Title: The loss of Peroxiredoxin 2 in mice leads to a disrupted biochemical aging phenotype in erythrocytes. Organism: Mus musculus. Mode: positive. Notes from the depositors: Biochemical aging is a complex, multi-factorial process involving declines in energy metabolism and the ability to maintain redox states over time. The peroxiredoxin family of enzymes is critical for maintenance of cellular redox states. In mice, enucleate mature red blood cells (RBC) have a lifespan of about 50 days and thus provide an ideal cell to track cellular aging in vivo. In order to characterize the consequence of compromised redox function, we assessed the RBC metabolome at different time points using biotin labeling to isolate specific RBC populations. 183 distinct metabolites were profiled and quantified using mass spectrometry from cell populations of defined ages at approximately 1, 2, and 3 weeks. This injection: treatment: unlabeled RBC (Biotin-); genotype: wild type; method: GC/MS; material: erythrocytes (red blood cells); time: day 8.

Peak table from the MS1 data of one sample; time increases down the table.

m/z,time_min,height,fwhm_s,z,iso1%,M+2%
281.1,3.03,2.7e5,6,1,21,20
216.9,3.04,1.1e5,2,-,-,-
265.0,3.04,6.6e4,2,1,30,-
161.1,3.04,2.9e5,1,-,-,-
225.1,3.04,2.7e5,1,-,-,-
202.7,3.04,1.5e5,1,-,-,-
204.1,3.04,1.5e5,1,-,-,-
209.1,3.04,1.4e5,2,1,26,-
203.3,3.04,1.1e5,2,-,-,-
201.5,3.04,7.2e4,1,-,-,-
256.6,3.05,2.1e5,2,-,-,-
244.3,3.05,8.6e4,1,-,-,-
172.3,3.05,7.6e4,3,-,-,-
175.7,3.06,1.9e5,2,-,-,-
98.4,3.07,1.1e5,1,-,-,-
114.1,3.08,1.1e5,3,-,-,-
134.4,3.08,8.7e4,3,-,-,-
142.4,3.10,8.3e4,2,-,-,-
120.2,3.10,1.6e5,4,-,-,-
166.3,3.10,1.6e5,1,1,17,-
84.3,3.11,2.3e5,2,-,-,-
143.1,3.11,2.1e5,2,-,-,-
128.9,3.11,1.7e5,2,-,-,-
159.2,3.11,1.5e5,2,-,-,-
158.1,3.11,1.1e5,2,-,-,-
184.9,3.11,7.3e4,2,-,-,-
198.2,3.11,6.8e4,1,-,-,-
127.9,3.11,9.0e4,3,-,-,-
78.7,3.11,8.2e4,2,-,-,-
134.0,3.11,7.4e4,3,-,-,-
105.0,3.13,1.1e5,1,-,-,-
152.2,3.13,2.0e5,1,-,-,-
150.0,3.13,1.4e5,1,-,-,-
50.4,3.13,9.8e4,1,-,-,-
177.3,3.13,8.9e4,1,-,-,-
136.3,3.13,6.6e4,2,-,-,-
280.7,3.14,1.2e5,3,-,-,-
67.4,3.14,7.7e4,1,-,-,-
116.3,3.14,8.1e4,2,-,-,-
283.2,3.15,7.1e4,1,-,-,-
134.1,3.15,6.7e4,2,-,-,-
92.8,3.16,1.0e5,2,-,-,-
186.9,3.16,1.9e5,2,-,-,-
187.3,3.17,3.0e5,3,-,-,-
130.2,3.17,9.2e4,1,-,-,-
65.4,3.17,8.4e4,2,-,-,-
136.3,3.17,8.0e4,1,-,-,-
151.1,3.17,1.9e5,1,-,-,-
98.1,3.17,1.8e5,1,-,-,-
105.0,3.17,1.1e5,2,-,-,-
95.1,3.17,1.1e5,2,-,-,-
122.2,3.17,9.7e4,2,-,-,-
107.1,3.17,8.7e4,1,-,-,-
118.3,3.17,7.9e4,1,-,-,-
143.7,3.17,7.8e4,1,-,-,-
183.1,3.18,2.9e5,1,1,18,-
117.1,3.18,2.5e5,1,-,-,-
114.9,3.18,2.1e5,1,-,-,-
79.0,3.18,2.0e5,1,-,-,-
51.2,3.18,1.8e5,2,-,-,-
65.1,3.18,1.8e5,2,-,-,-
150.1,3.18,1.6e5,1,-,-,-
103.0,3.18,1.6e5,1,-,-,-
138.9,3.18,1.4e5,1,-,-,-
132.0,3.18,1.3e5,2,-,-,-
132.6,3.18,1.2e5,3,-,-,-
81.1,3.18,1.2e5,1,-,-,-
94.8,3.18,1.1e5,1,-,-,-
140.9,3.18,1.1e5,2,1,17,-
92.0,3.18,9.0e4,2,-,-,-
241.7,3.18,7.7e4,1,-,-,-
205.2,3.18,7.4e4,2,-,-,-
105.5,3.18,6.2e4,2,-,-,-
88.1,3.18,2.1e5,1,-,-,-
60.0,3.18,1.9e5,2,-,-,-
137.2,3.18,1.2e5,1,-,-,-
186.5,3.19,9.7e4,3,-,-,-
282.2,3.19,7.5e4,1,-,-,-
119.7,3.22,9.9e4,2,-,-,-
95.9,3.23,7.0e4,2,-,-,-
170.5,3.23,7.0e4,2,-,-,-
50.3,3.24,7.7e4,2,-,-,-
96.1,3.25,1.0e5,3,-,-,-
119.2,3.25,7.7e4,2,-,-,-
283.1,3.25,7.6e4,2,-,-,-
206.5,3.25,1.0e5,2,-,-,-
70.8,3.27,1.1e5,2,-,-,-
116.6,3.28,8.6e4,2,-,-,-
93.1,3.28,1.9e5,1,-,-,-
158.1,3.28,1.4e5,1,-,-,-
53.0,3.28,1.0e5,1,-,-,-
67.1,3.28,8.3e4,4,-,-,-
83.0,3.28,7.5e4,1,-,-,-
101.0,3.28,7.0e4,2,-,-,-
150.1,3.28,6.8e4,1,-,-,-
95.0,3.28,2.8e5,1,-,-,-
117.2,3.28,2.1e5,1,-,-,-
153.0,3.28,1.7e5,1,-,-,-
146.2,3.28,1.2e5,3,-,-,-
66.1,3.28,9.1e4,1,-,-,-
68.3,3.29,1.4e5,2,-,-,-
145.2,3.29,1.0e5,1,-,-,-
99.5,3.29,1.4e5,1,-,-,-
61.1,3.29,9.9e4,2,-,-,-
54.1,3.29,6.8e4,1,-,-,-
145.7,3.29,6.7e4,2,-,-,-
60.1,3.29,6.5e4,3,-,-,-
115.1,3.30,1.1e5,2,-,-,-
196.2,3.30,1.8e5,1,1,17,-
133.1,3.30,1.6e5,2,-,-,-
205.2,3.30,1.1e5,2,-,-,-
131.2,3.30,9.0e4,3,-,-,-
208.1,3.31,1.7e5,3,-,-,-
88.1,3.31,1.5e5,2,-,-,-
206.4,3.31,1.2e5,2,-,-,-
203.7,3.31,7.0e4,2,-,-,-
96.1,3.32,1.0e5,1,-,-,-
281.9,3.33,7.6e4,3,-,-,-
206.0,3.33,7.2e4,5,-,-,-
99.1,3.35,1.4e5,2,-,-,-
98.5,3.35,7.7e4,3,-,-,-
96.0,3.35,7.9e4,4,-,-,-
52.1,3.37,1.9e5,2,-,-,-
133.0,3.37,1.5e5,2,-,-,-
190.2,3.37,1.5e5,3,-,-,-
113.1,3.37,1.4e5,2,-,-,-
115.0,3.37,1.4e5,2,-,-,-
132.1,3.37,9.9e4,1,-,-,-
130.0,3.37,9.8e4,3,-,-,-
283.1,3.37,7.6e4,1,-,-,-
79.1,3.38,7.0e4,2,-,-,-
84.0,3.38,1.9e5,3,-,-,-
51.1,3.38,1.0e5,4,-,-,-
200.2,3.38,7.1e4,1,-,-,-
119.1,3.38,8.8e4,4,-,-,-
85.1,3.39,2.7e5,1,-,-,-
81.1,3.39,6.8e4,1,-,-,-
64.3,3.39,9.2e4,1,-,-,-
157.2,3.40,1.8e5,2,-,-,-
141.8,3.40,2.6e5,1,-,-,-
104.1,3.40,1.8e5,2,-,-,-
237.0,3.40,1.7e5,1,-,-,-
114.1,3.40,1.6e5,2,-,-,-
65.1,3.40,1.1e5,2,-,-,-
53.1,3.40,1.1e5,1,-,-,-
99.1,3.41,1.8e5,2,-,-,-
141.3,3.41,1.4e5,2,-,-,-
88.0,3.41,1.1e5,1,-,-,-
209.0,3.41,1.1e5,4,1,22,-
50.4,3.41,6.5e4,1,-,-,-
63.9,3.41,8.9e4,2,-,-,-
66.9,3.41,8.2e4,2,-,-,-
129.1,3.41,7.2e4,1,-,-,-
241.2,3.42,1.1e5,1,-,-,-
85.3,3.42,8.0e4,1,-,-,-
206.5,3.42,1.6e5,1,-,-,-
267.1,3.43,1.5e5,1,1,22,-
129.2,3.44,2.6e5,1,-,-,-
102.1,3.44,1.7e5,1,-,-,-
128.7,3.45,1.1e5,2,-,-,-
265.1,3.45,6.8e4,1,-,-,-
119.1,3.48,1.1e5,3,-,-,-
65.5,3.49,9.1e4,2,-,-,-
115.1,3.49,2.6e5,1,-,-,-
129.1,3.49,2.2e5,1,-,-,-
158.1,3.49,2.2e5,1,-,-,-
170.0,3.49,2.1e5,2,-,-,-
191.2,3.49,2.0e5,2,-,-,-
132.3,3.49,1.4e5,1,-,-,-
169.6,3.49,1.1e5,2,-,-,-
187.1,3.49,7.9e4,2,-,-,-
97.2,3.49,7.3e4,1,-,-,-
171.0,3.50,2.5e5,1,-,-,-
190.2,3.50,2.4e5,1,-,-,-
98.2,3.50,1.9e5,2,-,-,-
103.1,3.50,1.5e5,1,-,-,-
128.1,3.50,6.8e4,2,-,-,-
205.2,3.50,7.5e4,2,-,-,-
111.3,3.51,1.5e5,1,-,-,-
237.1,3.51,9.1e4,1,-,-,-
52.1,3.51,1.3e5,1,-,-,-
66.7,3.51,1.1e5,1,-,-,-
209.4,3.52,7.2e4,1,-,-,-
280.7,3.52,1.3e5,3,-,-,-
178.1,3.53,1.8e5,1,-,-,-
283.2,3.53,7.9e4,2,-,-,-
180.1,3.53,6.5e4,1,-,-,-
150.1,3.53,6.1e4,1,-,-,-
162.0,3.53,2.0e5,1,-,-,-
97.5,3.53,6.4e4,1,-,-,-
209.0,3.54,8.5e4,5,-,-,-
186.2,3.54,1.6e5,1,-,-,-
187.3,3.54,1.5e5,2,-,-,-
63.1,3.54,1.4e5,1,-,-,-
169.7,3.55,2.5e5,1,-,-,-
50.3,3.55,6.7e4,2,-,-,-
91.3,3.55,6.1e4,2,-,-,-
154.7,3.55,1.4e5,2,-,-,-
79.0,3.55,9.1e4,2,-,-,-
155.2,3.55,2.4e5,2,-,-,-
